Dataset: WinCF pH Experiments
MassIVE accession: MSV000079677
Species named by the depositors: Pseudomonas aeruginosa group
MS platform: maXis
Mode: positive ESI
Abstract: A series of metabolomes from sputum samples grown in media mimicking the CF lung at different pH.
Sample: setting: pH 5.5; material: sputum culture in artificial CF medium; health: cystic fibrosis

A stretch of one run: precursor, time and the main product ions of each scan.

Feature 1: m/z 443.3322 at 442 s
[443.335, 100] [401.685, 24] [240.101, 19] [112.115, 18] [258.036, 18] [286.707, 18] [123.118, 17] [147.041, 17] [361.313, 17] [135.116, 17] [347.039, 17] [131.114, 16] [169.120, 16] [298.279, 16] [140.143, 16] [303.177, 16] [240.027, 15] [176.064, 15] [113.102, 15] [124.999, 15] [331.219, 15] [199.059, 14] [311.127, 14] [365.227, 14] [109.098, 14] [241.974, 14] [266.807, 13] [345.231, 13]

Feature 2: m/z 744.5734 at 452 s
[184.073, 100] [603.533, 11] [605.551, 11] [185.079, 7] [133.086, 6] [124.999, 6] [161.116, 5] [221.133, 4] [90.899, 4] [413.265, 4] [78.891, 4] [184.115, 4] [70.019, 4] [138.053, 4] [603.588, 4] [370.385, 4] [178.895, 4] [641.473, 4] [186.075, 4] [604.558, 4] [685.370, 4] [741.484, 4] [164.994, 3] [240.122, 3] [125.951, 3] [366.132, 3] [571.467, 3] [205.109, 3]

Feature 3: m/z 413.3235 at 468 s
[413.323, 100] [184.073, 26] [86.100, 16] [206.161, 15] [301.280, 14] [136.878, 14] [278.302, 13] [243.120, 13] [265.293, 12] [129.051, 11] [410.471, 11] [193.197, 11] [395.392, 11] [125.000, 10] [337.199, 10] [346.170, 10] [264.264, 10] [205.194, 10] [360.245, 10] [107.046, 9] [182.083, 9] [299.207, 9] [149.024, 9] [348.325, 9] [286.307, 9] [411.384, 9] [158.173, 9] [203.081, 8]

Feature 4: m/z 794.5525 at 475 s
[184.073, 100] [495.401, 30] [618.527, 22] [605.543, 20] [295.217, 20] [617.509, 20] [635.524, 20] [496.404, 20] [554.251, 19] [522.596, 18] [351.246, 17] [605.453, 17] [535.427, 15] [185.076, 15] [407.430, 15] [204.098, 14] [606.549, 14] [618.495, 13] [509.589, 13] [600.543, 13] [155.147, 12] [277.215, 12] [634.404, 12] [419.246, 12] [791.618, 12] [186.073, 12] [419.299, 11] [150.140, 11]

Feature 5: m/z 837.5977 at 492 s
[184.072, 100] [185.073, 15] [186.077, 9] [818.572, 8] [801.590, 7] [577.519, 7] [522.605, 7] [777.613, 6] [780.573, 6] [835.678, 6] [774.520, 6] [833.664, 6] [150.050, 6] [678.467, 6] [155.006, 6] [204.081, 5] [512.198, 5] [146.980, 5] [337.275, 5] [579.536, 5] [173.022, 5] [800.584, 5] [306.279, 5] [314.166, 5] [580.538, 4] [426.304, 4] [427.340, 4] [777.536, 4]

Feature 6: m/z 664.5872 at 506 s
[381.297, 100] [382.301, 27] [306.274, 25] [264.264, 20] [385.237, 14] [107.094, 10] [383.257, 9] [361.310, 9] [289.965, 8] [193.197, 8] [123.119, 8] [271.228, 8] [520.529, 8] [165.109, 8] [183.064, 7] [359.186, 7] [277.136, 7] [381.234, 7] [386.232, 7] [321.104, 7] [310.230, 7] [662.619, 7] [277.232, 7] [382.351, 7] [521.515, 7] [145.846, 7] [151.144, 7] [127.155, 6]

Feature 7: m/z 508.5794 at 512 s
[508.581, 100] [256.091, 13] [282.310, 13] [297.328, 12] [152.139, 12] [156.077, 11] [270.311, 11] [254.281, 10] [184.079, 10] [341.172, 10] [155.016, 10] [310.296, 10] [109.104, 10] [174.151, 10] [127.051, 10] [140.061, 10] [258.275, 9] [286.302, 9] [505.406, 9] [506.479, 9] [126.130, 9] [256.263, 9] [271.109, 9] [296.335, 9] [298.316, 9] [363.352, 9] [184.983, 8] [195.127, 8]

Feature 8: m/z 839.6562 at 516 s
[184.073, 100] [780.590, 14] [204.087, 11] [580.549, 11] [185.078, 11] [447.249, 10] [157.810, 10] [839.666, 9] [682.515, 8] [283.258, 8] [433.317, 8] [551.488, 8] [67.084, 8] [779.757, 8] [104.111, 7] [186.078, 7] [781.577, 7] [837.692, 7] [367.103, 7] [341.349, 7] [497.861, 7] [659.506, 7] [269.238, 7] [575.504, 7] [656.559, 7] [421.254, 7] [522.599, 7] [539.612, 7]

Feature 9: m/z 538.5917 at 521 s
[538.591, 100] [282.317, 25] [536.598, 17] [184.162, 16] [536.583, 15] [283.315, 13] [536.610, 13] [333.313, 12] [133.086, 11] [130.108, 11] [147.142, 10] [241.146, 10] [397.409, 10] [477.867, 10] [271.113, 10] [99.092, 10] [115.070, 10] [521.579, 10] [146.112, 9] [536.698, 9] [207.129, 9] [264.306, 9] [245.001, 9] [282.276, 9] [421.357, 9] [184.071, 8] [123.117, 8] [233.224, 8]

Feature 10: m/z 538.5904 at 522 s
[538.590, 100] [520.589, 20] [97.098, 18] [536.608, 17] [286.306, 16] [264.271, 16] [391.960, 14] [295.115, 13] [195.116, 13] [366.379, 12] [397.378, 12] [492.781, 11] [269.074, 10] [141.079, 10] [112.106, 10] [357.218, 10] [422.051, 10] [359.928, 9] [140.063, 9] [494.468, 9] [384.152, 9] [474.358, 9] [155.150, 8] [189.159, 8] [341.304, 8] [107.083, 8] [536.351, 8] [282.316, 8]

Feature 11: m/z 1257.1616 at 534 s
[734.568, 100] [735.573, 36] [184.073, 28] [802.585, 15] [204.088, 14] [768.558, 13] [736.570, 10] [522.583, 9] [760.670, 8] [758.572, 8] [810.612, 8] [783.562, 8] [770.615, 8] [787.581, 8] [546.668, 7] [734.330, 7] [782.557, 7] [811.598, 7] [756.551, 7] [761.586, 7] [368.433, 6] [603.533, 6] [727.006, 6] [53.039, 6] [726.685, 6] [734.772, 6] [786.594, 6] [1222.179, 6]

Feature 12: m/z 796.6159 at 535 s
[184.073, 100] [737.469, 14] [185.076, 11] [264.275, 10] [613.485, 8] [735.520, 8] [495.301, 8] [682.490, 8] [146.993, 8] [323.219, 7] [614.575, 7] [216.982, 7] [739.445, 7] [471.368, 7] [473.312, 6] [739.483, 6] [147.990, 6] [210.092, 6] [460.393, 6] [461.352, 6] [794.591, 6] [236.025, 5] [133.086, 5] [211.203, 5] [603.584, 5] [395.324, 5] [735.562, 5] [162.956, 5]

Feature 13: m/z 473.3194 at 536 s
[361.194, 100] [305.130, 84] [417.252, 31] [362.201, 26] [306.134, 18] [249.071, 17] [279.211, 12] [155.073, 11] [361.004, 11] [363.188, 10] [394.369, 9] [417.336, 9] [302.140, 9] [471.385, 9] [271.896, 9] [471.353, 8] [296.113, 8] [363.232, 8] [125.056, 8] [268.182, 8] [321.307, 8] [377.303, 8] [185.070, 8] [175.163, 7] [357.414, 7] [306.178, 7] [418.256, 7] [421.023, 7]

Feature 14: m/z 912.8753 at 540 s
[522.596, 100] [523.594, 32] [524.605, 20] [473.316, 14] [184.078, 12] [221.813, 10] [491.499, 10] [520.601, 10] [515.335, 10] [318.090, 9] [497.546, 9] [511.556, 9] [909.694, 9] [443.348, 9] [655.545, 9] [706.470, 9] [495.316, 8] [522.458, 8] [258.154, 8] [464.248, 8] [150.057, 8] [527.627, 8] [615.497, 8] [645.598, 8] [441.337, 7] [854.688, 7] [271.224, 7] [519.427, 7]

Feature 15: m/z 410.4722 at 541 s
[410.471, 100] [124.999, 13] [184.076, 13] [109.100, 10] [408.354, 10] [159.194, 9] [119.088, 9] [144.137, 8] [186.215, 8] [189.017, 8] [363.217, 8] [111.128, 7] [143.005, 7] [273.284, 7] [347.291, 7] [245.138, 7] [82.989, 6] [391.365, 6] [270.283, 6] [394.341, 6] [149.133, 6] [224.194, 6] [250.134, 6] [305.108, 6] [158.148, 6] [331.277, 5] [181.023, 5] [264.271, 5]

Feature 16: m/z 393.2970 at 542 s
[149.024, 100] [150.026, 22] [121.030, 10] [155.119, 5] [167.033, 5] [63.029, 4] [151.027, 4] [110.099, 4] [287.311, 3] [133.088, 3] [325.217, 3] [149.092, 3] [184.109, 3] [183.109, 3] [151.057, 3] [95.086, 3] [113.136, 3] [292.339, 3] [107.092, 3] [109.102, 3] [264.268, 3] [184.074, 2] [179.105, 2] [393.300, 2] [125.001, 2]

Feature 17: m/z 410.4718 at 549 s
[410.472, 100] [132.101, 24] [184.072, 13] [214.254, 12] [186.220, 8] [264.267, 6] [140.059, 6] [174.146, 6] [242.290, 5] [163.019, 5] [185.072, 5] [408.352, 5] [318.270, 5] [259.753, 5] [177.163, 5] [269.306, 5] [368.390, 5] [406.163, 5] [135.116, 4] [151.145, 4] [157.015, 4] [298.320, 4] [404.670, 4] [377.337, 4] [161.126, 4] [378.365, 4] [243.290, 4] [297.113, 4]

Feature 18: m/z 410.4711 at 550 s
[410.471, 100] [184.071, 15] [113.053, 10] [69.046, 10] [264.276, 9] [242.284, 8] [132.101, 8] [158.182, 8] [265.276, 8] [298.213, 8] [352.354, 7] [186.222, 7] [350.086, 7] [364.171, 7] [243.287, 6] [163.151, 6] [133.104, 6] [180.018, 6] [408.361, 6] [338.201, 6] [385.232, 6] [324.320, 5] [111.119, 5] [406.780, 4] [187.163, 3]

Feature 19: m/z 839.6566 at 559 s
[184.072, 100] [837.659, 15] [207.997, 14] [655.613, 11] [723.645, 10] [52.932, 10] [777.613, 9] [133.084, 9] [836.618, 9] [258.806, 8] [522.587, 8] [552.296, 8] [390.341, 8] [780.596, 8] [460.799, 8] [205.086, 8] [286.129, 7] [701.555, 7] [185.080, 7] [227.093, 7] [445.314, 7] [132.854, 7] [329.244, 7] [352.892, 7] [447.254, 7] [447.355, 7] [452.435, 7] [194.126, 7]

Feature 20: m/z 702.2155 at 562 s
[184.073, 100] [371.099, 35] [185.071, 22] [297.077, 19] [563.533, 15] [562.532, 14] [356.071, 14] [372.101, 13] [279.766, 13] [445.120, 13] [223.063, 12] [700.499, 12] [355.070, 12] [429.088, 12] [565.567, 12] [605.548, 12] [523.621, 11] [227.132, 11] [131.107, 11] [214.134, 11] [340.297, 10] [140.968, 10] [313.241, 10] [447.120, 10] [419.302, 10] [564.569, 10] [667.401, 10] [257.226, 9]

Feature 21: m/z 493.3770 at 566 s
[433.317, 100] [451.332, 82] [405.324, 63] [434.319, 32] [452.328, 29] [406.331, 28] [254.852, 13] [453.394, 13] [491.299, 12] [453.336, 11] [123.114, 10] [408.678, 10] [137.138, 10] [296.307, 10] [434.187, 10] [242.285, 10] [423.117, 10] [388.315, 9] [199.098, 9] [478.531, 9] [490.542, 9] [269.162, 9] [405.425, 9] [270.311, 9] [102.938, 8] [365.416, 8] [433.395, 8] [169.161, 8]

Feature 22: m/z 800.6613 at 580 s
[184.072, 100] [522.593, 25] [264.268, 22] [602.587, 13] [603.590, 11] [185.078, 11] [620.607, 10] [661.616, 9] [356.351, 8] [782.654, 7] [265.270, 7] [783.670, 6] [622.606, 5] [738.537, 5] [282.280, 5] [591.592, 5] [444.336, 4] [592.581, 4] [590.596, 4] [621.601, 4] [244.019, 4] [798.552, 4] [164.008, 4] [439.506, 4] [700.565, 4] [184.119, 4] [523.601, 4] [259.206, 3]

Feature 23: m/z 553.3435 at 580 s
[497.283, 100] [498.281, 35] [492.550, 16] [493.556, 15] [550.624, 12] [442.222, 11] [296.337, 11] [441.213, 10] [551.628, 9] [283.288, 8] [122.111, 8] [551.721, 7] [102.067, 7] [187.147, 7] [268.292, 7] [144.079, 7] [272.226, 7] [497.395, 7] [126.097, 7] [335.214, 7] [264.271, 7] [286.183, 7] [288.119, 7] [494.522, 7] [498.341, 7] [282.312, 6] [221.130, 6] [184.208, 6]

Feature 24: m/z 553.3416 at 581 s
[497.280, 100] [498.284, 19] [441.219, 12] [442.217, 10] [551.619, 8] [493.563, 7] [298.312, 6] [230.093, 6] [499.280, 6] [487.181, 5] [485.445, 5] [492.552, 5] [550.594, 4] [284.705, 4] [141.079, 4] [199.163, 4] [283.285, 4] [508.521, 4] [551.359, 4] [505.407, 4] [268.299, 4] [497.352, 4] [270.256, 4] [270.284, 4] [282.283, 4] [443.227, 4] [266.281, 4] [99.081, 4]

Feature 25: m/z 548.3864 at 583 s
[363.171, 100] [419.234, 56] [364.178, 23] [307.112, 21] [420.240, 20] [363.222, 11] [475.294, 11] [340.098, 9] [381.184, 8] [493.561, 8] [365.180, 8] [196.145, 8] [424.256, 8] [223.097, 7] [358.159, 7] [492.551, 7] [251.041, 6] [421.242, 6] [480.510, 6] [144.106, 6] [282.288, 6] [408.447, 6] [163.070, 6] [510.551, 6] [533.526, 6] [125.094, 6] [247.247, 6] [457.302, 6]

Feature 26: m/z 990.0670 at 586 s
[510.562, 100] [511.565, 40] [522.599, 16] [523.600, 7] [480.520, 6] [508.549, 6] [438.501, 5] [481.519, 5] [512.573, 5] [132.100, 4] [439.498, 4] [508.582, 4] [823.689, 4] [738.553, 4] [264.268, 4] [336.199, 4] [524.609, 4] [510.270, 3] [130.097, 3] [508.770, 3] [501.809, 3] [381.066, 3] [783.583, 3] [508.331, 3] [510.677, 3] [631.621, 3] [647.637, 3] [226.169, 3]

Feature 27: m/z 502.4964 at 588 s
[502.494, 100] [499.404, 15] [225.192, 11] [391.398, 11] [265.180, 11] [456.469, 11] [133.088, 10] [159.122, 10] [500.520, 10] [161.134, 9] [213.097, 9] [307.227, 8] [457.413, 8] [391.202, 8] [177.113, 8] [332.335, 8] [301.287, 8] [500.419, 8] [123.117, 8] [443.315, 7] [459.383, 7] [487.445, 7] [327.277, 7] [150.099, 7] [215.182, 7] [369.212, 7] [109.098, 7] [173.133, 6]

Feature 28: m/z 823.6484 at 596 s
[184.073, 100] [480.519, 56] [522.598, 56] [510.556, 40] [823.647, 34] [523.599, 33] [503.505, 32] [481.517, 31] [309.243, 27] [263.236, 26] [538.597, 26] [766.582, 24] [756.538, 23] [523.667, 22] [821.535, 22] [184.003, 22] [132.101, 20] [177.115, 20] [111.079, 18] [220.034, 18] [690.594, 18] [767.568, 18] [220.167, 18] [185.080, 17] [696.546, 17] [286.317, 16] [503.415, 16] [246.225, 15]

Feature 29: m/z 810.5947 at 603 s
[184.074, 100] [810.603, 25] [207.998, 20] [522.600, 16] [751.512, 15] [391.300, 14] [235.009, 12] [415.353, 12] [269.248, 12] [555.426, 12] [175.121, 11] [263.251, 11] [338.291, 11] [361.271, 11] [133.093, 11] [413.265, 11] [293.213, 11] [337.275, 11] [196.128, 10] [232.120, 10] [687.657, 10] [252.024, 10] [271.166, 10] [350.414, 10] [536.560, 10] [808.581, 10] [137.094, 10] [223.983, 10]

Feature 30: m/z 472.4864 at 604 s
[472.486, 100] [470.437, 63] [470.482, 29] [345.305, 16] [429.389, 15] [240.277, 15] [470.311, 14] [156.142, 14] [377.342, 13] [239.141, 12] [470.001, 12] [332.230, 12] [387.331, 12] [165.127, 11] [451.324, 11] [152.073, 11] [309.271, 11] [378.323, 11] [272.247, 10] [321.271, 10] [354.294, 10] [427.389, 10] [248.721, 10] [470.255, 10] [247.237, 9] [237.199, 9] [403.392, 9] [221.115, 9]

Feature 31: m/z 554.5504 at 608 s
[554.554, 100] [270.278, 88] [492.550, 59] [312.298, 51] [311.294, 51] [493.556, 36] [282.280, 32] [254.283, 28] [298.307, 28] [283.265, 24] [552.607, 23] [551.618, 22] [268.301, 20] [264.268, 19] [271.282, 18] [458.398, 16] [296.336, 15] [536.564, 15] [299.310, 14] [408.422, 14] [515.463, 14] [288.304, 13] [288.329, 13] [155.009, 12] [410.433, 12] [132.006, 12] [167.105, 12] [385.358, 12]

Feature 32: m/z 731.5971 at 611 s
[184.074, 100] [532.503, 19] [264.269, 19] [339.289, 14] [265.268, 12] [286.311, 12] [282.275, 11] [252.266, 9] [550.510, 8] [534.521, 8] [522.605, 8] [133.086, 7] [94.909, 7] [672.598, 7] [121.103, 7] [183.209, 7] [243.157, 7] [124.999, 7] [337.201, 7] [187.033, 7] [197.109, 7] [179.131, 6] [550.672, 6] [523.597, 6] [202.139, 6] [396.416, 6] [288.275, 6] [406.320, 6]

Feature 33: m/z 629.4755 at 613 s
[629.476, 100] [118.085, 27] [162.061, 25] [163.004, 21] [483.390, 21] [455.994, 20] [133.088, 19] [239.240, 19] [115.085, 18] [149.080, 18] [249.154, 18] [177.117, 17] [403.101, 17] [179.142, 16] [485.398, 16] [511.382, 16] [152.107, 15] [218.046, 15] [378.320, 15] [487.467, 15] [499.499, 15] [259.286, 15] [265.186, 15] [360.204, 15] [564.485, 15] [277.209, 15] [585.533, 15] [202.883, 15]

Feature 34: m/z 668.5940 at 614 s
[668.599, 100] [536.572, 22] [161.136, 12] [132.109, 11] [537.566, 11] [173.078, 11] [189.110, 10] [345.227, 10] [665.938, 10] [235.238, 10] [136.058, 9] [187.068, 9] [311.292, 9] [381.326, 9] [343.000, 9] [369.342, 9] [245.157, 9] [255.234, 9] [630.361, 9] [190.118, 9] [474.403, 9] [95.084, 8] [111.115, 8] [254.282, 8] [274.923, 8] [315.310, 8] [286.324, 8] [299.286, 8]

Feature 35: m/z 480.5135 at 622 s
[480.513, 100] [217.075, 16] [92.894, 15] [298.310, 15] [214.255, 14] [210.219, 12] [397.314, 12] [408.388, 12] [478.406, 12] [166.099, 11] [258.265, 11] [270.279, 11] [337.102, 11] [464.522, 11] [98.064, 11] [195.146, 11] [254.253, 11] [256.261, 11] [127.054, 11] [405.394, 11] [254.283, 11] [255.285, 11] [423.187, 11] [133.097, 10] [407.442, 10] [462.472, 10] [128.145, 10] [237.110, 10]

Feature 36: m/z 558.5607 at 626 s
[558.558, 100] [555.558, 39] [270.278, 24] [312.298, 23] [271.283, 20] [556.558, 19] [313.306, 12] [124.089, 11] [137.136, 10] [340.363, 10] [357.159, 10] [311.293, 10] [283.264, 10] [555.633, 9] [199.169, 9] [295.150, 9] [337.377, 9] [358.170, 9] [269.288, 9] [470.400, 9] [217.190, 9] [296.268, 9] [279.159, 9] [515.455, 9] [509.317, 8] [206.158, 8] [270.015, 8] [279.185, 8]

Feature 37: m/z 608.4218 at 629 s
[608.425, 100] [520.576, 30] [176.040, 16] [166.048, 15] [251.173, 15] [131.073, 13] [121.039, 13] [166.095, 12] [178.128, 12] [253.133, 12] [270.276, 12] [307.265, 12] [606.516, 11] [467.742, 11] [99.099, 11] [265.186, 11] [145.057, 11] [250.254, 11] [311.352, 11] [606.434, 11] [141.914, 11] [286.308, 10] [176.059, 10] [325.077, 10] [605.602, 10] [179.140, 10] [267.158, 10] [267.269, 10]

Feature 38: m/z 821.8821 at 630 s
[536.578, 100] [537.582, 45] [510.561, 20] [511.551, 17] [538.583, 16] [466.550, 14] [184.078, 14] [536.640, 12] [284.162, 9] [539.596, 9] [263.232, 9] [540.599, 8] [373.291, 8] [397.759, 8] [185.080, 7] [521.469, 7] [223.228, 7] [280.109, 7] [386.189, 7] [249.138, 7] [200.096, 7] [317.176, 7] [265.167, 7] [453.510, 7] [133.090, 6] [177.092, 6] [510.676, 6] [391.316, 6]

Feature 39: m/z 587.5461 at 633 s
[587.546, 100] [140.084, 21] [430.938, 20] [378.237, 19] [258.281, 19] [154.094, 18] [194.128, 17] [585.543, 17] [124.084, 17] [321.202, 17] [293.219, 16] [311.298, 16] [131.032, 16] [303.190, 16] [167.115, 16] [256.250, 16] [468.389, 15] [530.469, 15] [156.176, 15] [467.531, 15] [541.457, 15] [358.236, 14] [371.119, 14] [475.406, 14] [543.431, 14] [425.201, 14] [471.449, 14] [309.176, 14]

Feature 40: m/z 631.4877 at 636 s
[631.490, 100] [319.223, 15] [355.276, 13] [356.277, 13] [545.458, 12] [523.468, 12] [320.232, 11] [466.533, 10] [576.488, 10] [628.596, 10] [285.245, 10] [123.092, 9] [576.638, 9] [239.239, 9] [629.565, 9] [314.304, 9] [383.305, 8] [437.358, 8] [250.174, 8] [147.140, 8] [249.031, 8] [109.098, 8] [479.219, 8] [309.274, 7] [117.066, 7] [339.346, 7] [118.087, 7] [363.261, 7]

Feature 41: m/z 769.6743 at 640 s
[769.675, 100] [449.302, 33] [229.002, 30] [194.995, 30] [297.103, 29] [197.018, 27] [625.515, 22] [184.070, 21] [435.282, 20] [627.526, 19] [450.293, 18] [451.287, 18] [184.094, 18] [626.517, 18] [282.116, 17] [388.298, 17] [249.078, 16] [132.015, 16] [216.927, 15] [766.599, 15] [710.679, 14] [214.989, 13] [268.088, 13] [210.987, 13] [466.534, 13] [109.098, 12] [200.966, 12] [631.560, 12]

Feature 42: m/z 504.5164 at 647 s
[504.515, 100] [124.087, 20] [167.067, 16] [501.556, 16] [139.040, 15] [316.155, 14] [461.270, 13] [250.248, 13] [195.114, 13] [465.871, 12] [107.055, 11] [193.140, 11] [132.102, 11] [254.248, 11] [416.396, 11] [250.003, 10] [501.440, 10] [303.123, 10] [125.099, 10] [162.992, 10] [242.282, 10] [446.474, 9] [502.435, 9] [502.511, 9] [271.330, 9] [333.275, 9] [166.156, 8] [284.287, 8]

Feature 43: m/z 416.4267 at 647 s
[416.429, 100] [125.070, 17] [182.135, 13] [147.116, 12] [200.141, 11] [230.118, 11] [243.124, 11] [120.077, 11] [163.081, 11] [257.236, 10] [309.245, 10] [387.813, 10] [107.968, 10] [262.060, 10] [373.269, 9] [249.111, 9] [325.168, 9] [326.369, 9] [319.294, 8] [372.260, 8] [401.293, 8] [414.354, 8] [370.241, 8] [143.106, 7] [144.008, 7] [315.149, 7] [149.022, 6] [317.209, 6]

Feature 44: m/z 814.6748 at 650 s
[184.074, 100] [264.266, 76] [616.601, 75] [634.610, 68] [510.559, 36] [370.361, 35] [617.631, 34] [635.612, 30] [796.668, 30] [466.532, 28] [282.276, 25] [604.601, 23] [539.600, 22] [617.601, 21] [619.532, 21] [637.612, 19] [265.270, 19] [371.376, 18] [618.613, 18] [184.097, 17] [226.949, 17] [605.599, 16] [798.678, 16] [812.602, 16] [208.000, 15] [348.280, 15] [201.159, 15] [286.162, 15]

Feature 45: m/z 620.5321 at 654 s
[618.593, 100] [620.537, 82] [510.574, 34] [618.512, 34] [455.205, 31] [264.272, 30] [520.585, 27] [431.146, 23] [171.120, 22] [459.127, 22] [300.295, 22] [318.094, 22] [447.288, 22] [432.364, 21] [250.250, 21] [268.306, 21] [603.748, 21] [245.229, 20] [269.127, 20] [434.678, 20] [617.847, 20] [283.188, 20] [466.537, 20] [209.120, 20] [537.583, 19] [463.307, 19] [426.708, 18] [476.444, 18]

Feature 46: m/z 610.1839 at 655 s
[355.070, 100] [239.095, 76] [299.063, 38] [285.008, 37] [356.071, 37] [357.070, 24] [300.063, 19] [167.055, 19] [221.085, 19] [418.993, 17] [489.053, 14] [373.079, 12] [149.045, 12] [240.096, 11] [281.053, 10] [415.039, 10] [286.006, 10] [420.998, 9] [147.066, 8] [416.033, 7] [417.033, 7] [150.048, 7] [303.013, 7] [403.975, 7] [510.558, 7] [344.977, 7] [358.063, 6] [241.097, 6]

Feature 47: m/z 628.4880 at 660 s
[560.502, 100] [561.505, 46] [510.558, 22] [264.266, 16] [165.089, 15] [177.120, 13] [205.103, 12] [153.050, 12] [424.395, 11] [282.325, 11] [521.575, 11] [494.372, 11] [625.372, 10] [147.118, 10] [626.637, 10] [187.093, 10] [510.240, 10] [432.087, 9] [135.118, 9] [319.218, 9] [626.555, 9] [165.109, 9] [520.597, 8] [562.504, 8] [625.693, 8] [132.099, 8] [241.121, 8] [304.300, 8]

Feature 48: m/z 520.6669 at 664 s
[479.567, 100] [252.135, 97] [517.296, 85] [97.056, 82] [503.672, 78] [506.796, 74] [96.118, 71] [247.307, 71] [518.807, 68] [501.685, 65] [285.124, 63] [480.573, 58] [472.462, 57] [502.789, 54] [265.076, 49] [518.694, 48]

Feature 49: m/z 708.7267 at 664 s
[607.579, 100] [663.656, 99] [664.656, 52] [551.493, 43] [608.584, 29] [609.592, 22] [184.128, 20] [552.506, 18] [166.153, 15] [705.804, 13] [495.527, 13] [666.667, 13] [496.293, 12] [551.577, 12] [495.419, 12] [663.730, 12] [496.406, 12] [550.476, 11] [531.179, 10] [665.671, 10] [168.129, 10] [547.593, 10] [705.715, 10] [607.441, 9] [630.678, 9] [439.328, 9] [705.598, 9] [383.265, 9]

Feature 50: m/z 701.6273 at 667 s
[184.131, 100] [701.629, 48] [685.644, 32] [686.649, 17] [208.062, 12] [119.135, 10] [83.923, 9] [687.636, 8] [339.391, 7] [174.085, 6] [640.701, 6] [185.127, 6] [446.245, 6] [313.367, 6] [645.774, 5] [698.780, 5] [697.776, 5] [561.663, 5] [685.391, 5] [363.360, 5] [181.066, 5] [699.821, 5] [163.055, 5] [323.348, 5] [340.398, 5] [466.687, 5] [699.910, 5] [166.148, 5]

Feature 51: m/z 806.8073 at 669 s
[144.157, 100] [143.126, 31] [510.718, 30] [147.135, 24] [184.132, 19] [538.756, 15] [141.146, 14] [141.182, 14] [151.194, 13] [144.188, 12] [139.142, 12] [186.210, 11] [270.166, 10] [409.384, 10] [181.134, 10] [466.673, 10] [162.157, 9] [177.162, 9] [690.843, 9] [147.101, 9] [250.261, 9] [225.264, 9] [122.107, 9] [148.131, 9] [258.227, 9] [523.551, 9] [604.730, 9] [104.139, 8]
